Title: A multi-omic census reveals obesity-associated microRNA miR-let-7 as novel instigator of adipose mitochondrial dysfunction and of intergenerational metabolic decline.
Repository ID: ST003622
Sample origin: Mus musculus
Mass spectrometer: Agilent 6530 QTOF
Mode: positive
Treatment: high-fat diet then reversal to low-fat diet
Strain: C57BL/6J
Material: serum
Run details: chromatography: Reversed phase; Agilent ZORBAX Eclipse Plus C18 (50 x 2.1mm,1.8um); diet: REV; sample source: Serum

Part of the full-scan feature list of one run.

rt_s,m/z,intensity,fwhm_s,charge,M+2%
102,147.043,5.0e3,2,-,-
103,248.149,2.8e4,3,1,-
105,158.003,6.0e3,17,-,-
106,189.074,6.0e3,4,-,-
106,100.076,8.0e3,18,1,-
108,132.102,1.4e6,3,1,1
108,86.097,3.0e5,3,1,-
108,162.998,7.5e3,4,-,-
108,279.029,6.9e3,3,-,-
108,101.024,1.0e4,3,-,-
108,261.020,4.2e3,3,-,-
109,275.008,4.6e3,3,1,-
109,213.980,1.1e4,4,-,-
111,339.155,8.6e4,3,1,3
111,100.076,7.7e3,4,1,-
112,294.154,1.3e4,4,1,5
113,268.105,3.8e5,3,1,2
113,136.062,3.4e4,3,1,-
113,290.086,6.5e3,3,-,-
114,233.061,9.3e3,3,-,-
114,149.019,9.4e3,3,1,-
114,87.045,6.7e3,3,1,-
114,337.107,4.8e3,2,-,-
118,154.084,4.3e3,3,1,-
118,132.102,1.9e6,3,1,1
118,86.097,3.6e5,3,1,-
118,176.066,4.3e3,4,-,-
122,294.155,1.5e4,6,1,-
125,297.071,2.2e4,3,1,-
125,275.089,2.1e4,3,1,-
125,319.054,9.9e3,3,-,-
125,319.052,8.8e3,4,-,-
125,252.144,5.0e3,4,1,-
126,175.048,1.7e4,3,1,-
126,153.065,7.6e3,3,1,-
126,306.081,5.0e3,3,-,-
127,284.099,1.8e4,3,1,-
127,152.056,7.7e3,3,-,-
127,243.096,4.3e3,3,-,-
128,269.089,2.1e4,3,1,-
128,307.045,6.3e3,3,-,-
128,137.046,4.5e4,3,1,-
128,291.070,2.4e4,4,1,-
128,559.151,9.9e3,2,1,7
131,106.086,6.8e3,26,-,-
133,153.065,4.9e3,3,-,-
135,218.139,7.8e4,3,1,1
138,229.155,1.3e4,3,1,-
139,348.177,8.2e4,3,1,3
139,370.158,5.0e3,3,-,-
146,189.103,8.2e3,3,1,-
149,294.017,9.8e3,3,-,-
150,268.175,7.6e3,3,1,-
151,187.058,2.5e4,3,1,-
151,182.102,8.9e3,3,1,-
151,102.013,4.8e3,88,-,-
151,165.076,1.1e4,3,-,-
151,119.071,4.3e3,3,-,-
153,173.079,1.6e5,4,1,2
153,151.096,7.7e4,4,1,-
153,168.123,2.7e4,3,1,-
153,89.060,6.9e3,3,1,-
153,189.053,8.0e3,4,1,9
154,262.165,7.0e3,4,1,-
161,415.119,7.5e3,8,-,-
162,118.086,7.7e3,27,-,-
162,114.066,6.4e3,51,-,-
162,160.076,2.0e5,4,1,1
162,177.102,1.8e5,4,1,1
162,353.197,1.1e4,4,1,5
167,158.003,8.9e3,121,-,-
169,125.986,5.0e3,122,-,-
174,158.962,5.7e3,120,-,-
176,122.093,6.6e3,5,1,-
176,106.086,5.5e3,45,-,-
180,339.155,4.4e3,23,1,-
186,189.102,1.1e4,4,1,-
187,182.985,8.9e3,108,-,-
190,121.051,1.9e5,76,1,-
192,143.035,1.4e4,105,-,-
193,141.958,1.6e4,118,-,-
196,247.129,1.6e4,3,1,-
200,209.092,1.0e4,3,1,-
201,922.010,6.5e4,184,1,3
203,279.101,8.3e3,3,1,7
204,233.100,5.5e3,5,-,-
209,166.087,1.3e6,3,1,1
209,120.081,2.5e5,3,-,-
209,103.054,1.8e4,3,1,-
209,131.049,1.1e4,3,-,-
209,149.060,7.4e3,3,-,-
209,107.049,7.4e3,3,1,-
209,77.039,6.9e3,3,1,-
213,140.068,5.2e3,14,-,-
214,146.081,9.2e3,3,1,-
214,406.712,1.3e5,2,2,-
214,319.116,7.8e4,2,1,3
214,341.097,4.8e4,2,1,-
214,812.414,3.4e4,2,1,-
214,397.706,6.5e3,2,2,-
214,834.397,5.9e3,2,1,18
214,379.054,4.5e3,2,-,-
214,363.079,2.9e4,2,1,-
214,127.050,1.5e4,2,-,-
214,357.068,6.7e3,2,1,-
216,333.095,5.2e3,2,-,-
216,296.171,8.6e3,2,1,-
216,318.154,4.5e3,2,-,-
217,308.033,7.4e4,2,1,-
217,330.014,1.8e4,2,1,-
217,198.074,5.5e3,3,-,-
219,290.160,4.7e3,2,-,-
219,231.085,1.3e4,2,-,-
219,387.709,8.7e3,2,2,-
219,312.201,6.6e3,2,1,-
220,178.123,6.0e3,10,-,-
220,318.151,4.7e3,2,-,-
221,311.124,1.3e4,2,1,-
221,89.507,6.9e3,88,-,-
222,201.073,5.5e3,2,-,-
224,302.121,1.8e4,2,1,-
225,191.082,7.8e3,2,1,-
225,384.114,1.2e4,2,-,-
226,217.105,4.4e5,2,1,1
226,195.123,3.1e5,2,1,1
226,212.149,3.6e4,2,1,-
226,233.079,1.6e4,3,1,9
226,133.087,4.7e3,2,-,-
226,220.118,2.8e4,2,1,-
226,242.101,4.2e3,4,-,-
227,231.084,1.2e5,2,1,-
227,209.102,7.5e4,2,1,2
227,226.129,1.6e4,2,1,-
227,461.161,7.1e3,1,1,-
227,247.058,5.0e3,2,-,-
227,163.097,4.4e3,2,-,-
227,483.142,8.0e3,2,-,-
228,363.142,7.7e4,2,1,-
228,385.123,2.9e4,2,1,-
228,253.066,1.7e4,2,-,-
228,407.108,5.8e3,2,-,-
229,340.197,4.3e3,2,-,-
229,520.275,1.1e5,2,2,-
229,1039.537,8.4e3,2,1,19
229,531.266,6.2e3,2,2,-
229,232.154,1.4e4,2,1,-
230,377.122,5.0e3,2,-,-
230,277.126,5.0e3,3,1,-
230,279.134,4.3e3,3,-,-
233,232.155,1.9e5,2,1,2
234,157.083,4.5e3,2,-,-
234,100.076,8.7e4,11,1,1
235,521.224,1.1e4,2,2,-
235,407.168,8.2e4,2,1,4
235,429.149,4.1e4,2,1,5
235,140.068,5.0e3,4,-,-
235,146.118,4.4e3,3,-,-
236,451.133,7.3e3,2,-,-
236,346.147,1.4e4,2,1,-
237,275.111,1.1e4,2,1,-
237,187.088,1.6e4,2,1,-
237,367.150,1.0e4,3,1,-
237,618.308,1.0e4,2,1,-
237,288.191,6.7e3,2,-,-
238,261.132,4.6e5,2,1,2
238,239.150,3.5e5,2,1,2
238,256.176,1.6e5,2,1,2
238,277.105,2.7e4,2,1,-
238,133.086,4.8e3,3,-,-
239,245.100,5.7e3,2,-,-
240,275.111,2.3e5,2,1,-
240,253.128,7.1e4,2,1,2
240,270.155,6.2e4,2,1,2
240,549.212,8.4e3,1,-,-
240,527.591,5.4e3,2,3,-
241,291.084,2.2e4,2,-,-
241,297.092,1.2e4,2,1,-
241,205.098,1.3e6,2,1,1
241,409.187,2.4e4,2,1,-
241,132.082,1.4e4,2,-,-
241,144.080,1.3e4,2,1,-
241,457.218,9.8e3,2,1,-
241,227.079,8.7e3,2,1,-
241,653.635,8.6e3,3,3,-
241,243.056,8.2e3,1,-,-
241,495.159,8.2e3,2,1,-
241,979.945,7.9e3,2,2,-
241,143.071,7.8e3,2,-,-
241,790.881,4.6e3,2,2,-
241,170.060,4.4e3,2,1,-
241,188.071,4.5e5,2,1,1
241,451.194,5.8e4,2,1,4
241,146.060,2.3e4,2,-,-
241,159.091,1.8e4,2,1,-
241,489.150,8.4e3,2,1,-
241,130.065,8.1e3,2,1,-
242,473.176,7.1e4,2,1,-
242,925.879,7.2e3,3,2,-
242,599.617,3.0e5,2,3,-
242,898.921,2.7e5,2,2,-
242,909.910,1.6e4,2,2,-
242,289.090,7.8e3,2,-,-
243,617.589,7.3e3,3,3,-
243,463.445,5.3e3,3,2,-
243,606.944,5.2e3,2,3,-
243,463.693,4.8e3,3,2,-
243,463.442,5.6e3,2,2,-
243,914.503,6.5e3,2,1,14
243,465.175,5.2e3,2,-,-
243,487.156,5.0e3,2,-,-
244,565.934,1.3e4,2,3,-
244,457.758,8.9e3,2,2,-
244,848.394,7.8e3,2,2,-
244,261.144,5.7e4,2,1,-
244,390.174,5.1e3,2,-,-
244,341.043,4.4e3,2,-,-
245,344.212,5.8e3,2,2,-
245,118.086,4.6e3,3,-,-
245,687.415,4.4e3,2,1,-
245,916.280,4.8e3,2,2,-
245,566.578,4.7e3,2,-,-
245,849.345,3.5e4,2,2,-
245,889.322,2.7e4,2,2,-
245,900.315,1.5e4,2,2,-
245,367.148,7.7e3,2,-,-
245,611.190,4.9e3,2,3,-
246,495.220,4.9e4,2,1,5
246,517.202,4.0e4,2,1,4
246,512.246,5.1e3,2,1,-
246,300.203,2.7e5,2,1,2
246,305.158,2.5e5,2,1,2
246,283.176,1.3e5,2,1,2
246,321.131,1.8e4,2,1,9
247,318.169,1.1e4,2,3,-
247,476.748,8.0e3,2,2,-
247,196.098,4.4e3,2,1,-
249,319.137,1.9e5,2,1,3
249,314.181,1.3e5,2,1,3
249,297.155,4.3e4,2,1,-
249,335.110,1.6e4,2,1,-
249,341.118,1.4e4,2,-,-
249,289.126,8.7e3,2,1,-
249,407.160,6.5e3,2,-,-
249,284.172,5.0e3,2,-,-
249,559.292,4.6e3,3,-,-
249,559.494,4.2e3,3,-,-
250,539.247,4.4e4,2,1,-
250,231.120,1.6e4,2,-,-
250,209.138,1.4e4,2,-,-
250,226.164,5.8e3,2,-,-
251,556.272,1.9e4,2,1,6
251,295.130,1.7e4,2,-,-
251,583.209,5.2e3,2,-,-
251,561.228,4.4e4,2,1,6
252,232.095,1.2e4,1,-,-
252,210.113,1.2e4,2,1,-
252,901.896,1.0e4,2,2,-
253,344.229,2.5e5,2,1,2
253,349.184,1.1e5,2,1,3
253,327.202,4.3e4,2,1,4
253,318.201,1.8e4,2,-,-
253,365.157,1.5e4,2,-,-
253,712.833,5.0e3,2,2,-
253,114.088,4.8e3,2,-,-
253,246.170,4.9e3,2,-,-
253,565.555,4.3e3,3,3,-
254,820.870,2.7e5,2,2,-
254,831.859,2.1e4,2,2,-
254,547.581,1.1e4,2,3,-
254,498.251,4.2e3,2,-,-
254,476.271,2.0e4,2,1,-
254,771.293,5.1e4,3,2,-
254,605.255,2.7e4,2,1,7
254,600.298,1.6e4,2,1,-
254,583.273,1.6e4,2,1,8
254,782.286,7.2e3,3,2,-
254,606.256,6.8e3,3,1,-
254,811.271,5.1e3,3,2,-
255,838.231,9.6e3,3,2,-
255,729.370,6.0e3,2,2,-
255,823.256,5.4e3,3,2,-
255,830.247,4.6e3,3,2,-
255,634.340,4.4e3,2,-,-
255,358.207,1.1e5,2,1,3
255,363.163,1.0e5,2,1,3
255,341.181,1.5e4,2,1,-
255,379.136,1.0e4,2,-,-
255,547.309,4.3e3,2,-,-
256,770.343,1.1e4,2,2,-
256,246.171,1.1e4,2,1,-
256,328.197,7.5e3,2,-,-
256,333.151,6.4e3,2,-,-
256,130.159,2.0e4,4,1,-
256,317.121,8.1e3,2,1,-
256,276.127,6.3e3,2,1,-
257,217.098,1.5e4,2,1,-
257,577.765,1.3e4,2,2,-
257,595.072,6.1e3,2,-,-
257,594.820,4.4e3,2,2,-
258,388.255,1.3e5,2,1,3
258,649.280,1.7e4,2,1,9
258,644.325,1.4e4,2,1,9
258,371.227,1.3e4,2,-,-
258,393.210,4.2e4,2,1,5
258,627.298,1.6e4,2,1,-
258,409.185,5.6e3,2,-,-
258,325.146,4.4e3,2,2,-
259,270.192,1.3e4,2,-,-
259,275.147,1.2e4,2,-,-
259,253.165,7.0e3,2,-,-
259,141.959,6.6e3,31,1,-
259,89.507,6.2e3,29,-,-
260,243.121,5.6e3,2,-,-
260,334.143,5.4e3,2,-,-
260,334.140,4.6e3,3,-,-
260,402.234,8.5e4,2,1,4
260,407.188,4.7e4,2,1,-
260,260.090,2.7e4,3,-,-
260,220.097,1.8e4,2,1,-
260,429.171,1.1e4,2,-,-
260,497.190,8.8e3,2,1,-
260,385.208,7.0e3,2,1,-
260,423.163,6.9e3,2,-,-
261,347.158,7.7e3,2,2,-
261,688.351,7.6e3,2,1,-
261,693.305,7.3e3,2,1,-
261,671.325,5.4e3,2,1,-
261,336.166,5.1e3,2,-,-
261,344.680,4.3e3,1,-,-
261,372.223,8.4e3,2,1,-
262,860.436,5.0e3,2,1,-
262,377.178,4.9e3,2,1,-
262,166.086,1.2e4,2,1,-
262,415.253,4.5e3,2,-,-
262,432.280,6.1e4,2,1,5
262,308.033,1.8e4,2,-,-
262,437.235,1.7e4,2,1,-
262,330.015,8.0e3,2,-,-
263,361.148,6.7e3,2,-,-
263,356.192,4.8e3,2,1,-
263,122.059,4.8e4,2,1,-
263,160.133,1.9e4,2,1,-
263,114.128,4.4e3,2,-,-
264,369.171,6.5e3,2,2,-
264,366.694,6.3e3,2,2,-
264,358.182,5.2e3,2,2,-
264,802.903,1.7e4,2,2,-
265,446.259,4.5e4,2,1,4
265,451.214,1.9e4,2,1,-
265,275.101,8.7e3,2,-,-
265,149.023,6.3e3,2,-,-
266,314.217,8.5e3,2,-,-
266,319.172,4.8e3,2,1,-
266,476.307,2.9e4,2,1,6
266,481.261,9.0e3,1,1,-
266,416.249,5.6e3,2,1,-
266,391.183,5.8e3,2,2,-
267,388.706,7.0e3,2,1,-
267,215.126,7.0e4,4,1,2
267,193.144,2.5e4,4,1,-
267,210.170,5.2e3,4,-,-
267,117.091,4.2e3,4,-,-
268,400.217,4.7e3,3,-,-
268,400.221,5.7e3,4,-,-
268,405.175,4.3e3,2,1,-
269,490.286,2.2e4,2,1,6
269,495.241,9.4e3,2,1,-
269,410.721,4.3e3,2,2,-
269,279.170,6.3e3,2,-,-
270,520.332,1.5e4,2,1,-
270,525.288,4.6e3,2,-,-
270,273.131,4.4e3,2,-,-
271,358.242,4.4e3,2,1,-
272,534.312,9.9e3,2,1,-
272,539.266,4.3e3,2,-,-
273,564.360,9.6e3,2,1,-
273,977.246,6.8e3,3,2,-
273,977.493,6.9e3,3,-,-
274,210.111,1.5e4,2,1,-
274,754.524,1.3e4,2,3,-
274,905.429,1.0e4,3,1,-
274,754.356,9.1e3,2,3,-
274,905.030,8.3e3,3,-,-
274,170.118,5.2e3,2,-,-
274,188.128,4.5e3,2,-,-
274,905.229,1.1e4,3,1,-
274,905.630,7.8e3,3,-,-
274,905.830,4.5e3,4,-,-
275,271.116,5.1e3,2,-,-
276,525.128,1.2e4,2,1,-
276,608.385,6.5e3,2,-,-
276,263.069,9.0e4,2,1,-
276,285.050,2.1e4,2,1,-
276,226.104,5.1e3,4,-,-
279,941.456,5.2e3,2,2,-
280,260.186,3.0e4,2,1,-
280,427.199,5.6e3,2,1,-
280,137.132,4.2e3,3,1,-
280,194.082,1.5e4,2,-,-
282,226.144,9.8e3,2,1,-
